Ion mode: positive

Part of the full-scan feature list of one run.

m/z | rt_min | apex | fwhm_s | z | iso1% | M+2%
322.038 | 0.36 | 5.2e3 | 2 | - | - | -
441.853 | 0.36 | 4.9e3 | 1 | - | - | -
442.013 | 0.36 | 4.6e3 | 1 | - | - | -
349.940 | 0.36 | 4.6e3 | 2 | - | - | -
291.132 | 0.36 | 4.0e3 | 1 | - | - | -
326.015 | 0.36 | 3.7e3 | 2 | - | - | -
497.060 | 0.36 | 3.4e3 | 2 | - | - | -
125.000 | 0.36 | 3.3e3 | 1 | - | - | -
336.951 | 0.36 | 3.1e3 | 2 | - | - | -
362.013 | 0.36 | 2.9e3 | 2 | - | - | -
142.948 | 0.36 | 2.7e3 | 2 | - | - | -
485.300 | 0.36 | 2.6e3 | 2 | - | - | -
458.008 | 0.36 | 2.6e3 | 2 | - | - | -
313.033 | 0.36 | 2.6e3 | 1 | - | - | -
126.022 | 0.36 | 1.8e4 | 1 | - | - | -
381.082 | 0.36 | 1.8e4 | 2 | - | - | -
84.044 | 0.36 | 1.7e4 | 2 | - | - | -
284.081 | 0.36 | 1.4e4 | 2 | - | - | -
306.064 | 0.36 | 7.7e3 | 2 | - | - | -
366.074 | 0.36 | 7.5e3 | 2 | - | - | -
195.003 | 0.36 | 7.0e3 | 2 | - | - | -
102.054 | 0.36 | 5.9e3 | 1 | - | - | -
159.077 | 0.36 | 5.2e3 | 1 | - | - | -
346.042 | 0.36 | 4.8e3 | 2 | - | - | -
324.060 | 0.36 | 3.7e3 | 7 | - | - | -
511.100 | 0.36 | 3.7e3 | 2 | 1 | 31 | -
356.021 | 0.36 | 3.2e3 | 2 | - | - | -
278.884 | 0.36 | 2.8e3 | 2 | - | - | -
341.993 | 0.36 | 2.8e3 | 2 | - | - | -
181.074 | 0.36 | 2.7e3 | 1 | - | - | -
370.078 | 0.37 | 9.9e3 | 2 | - | - | -
334.037 | 0.37 | 5.5e3 | 3 | - | - | -
414.979 | 0.37 | 3.7e3 | 1 | - | - | -
97.028 | 0.37 | 2.8e3 | 2 | - | - | -
80.974 | 0.37 | 2.7e3 | 2 | - | - | -
136.048 | 0.37 | 1.4e4 | 2 | - | - | -
129.065 | 0.37 | 1.0e4 | 2 | - | - | -
663.096 | 0.37 | 3.9e3 | 2 | - | - | -
115.051 | 0.37 | 3.7e3 | 2 | - | - | -
647.125 | 0.37 | 3.0e3 | 2 | - | - | -
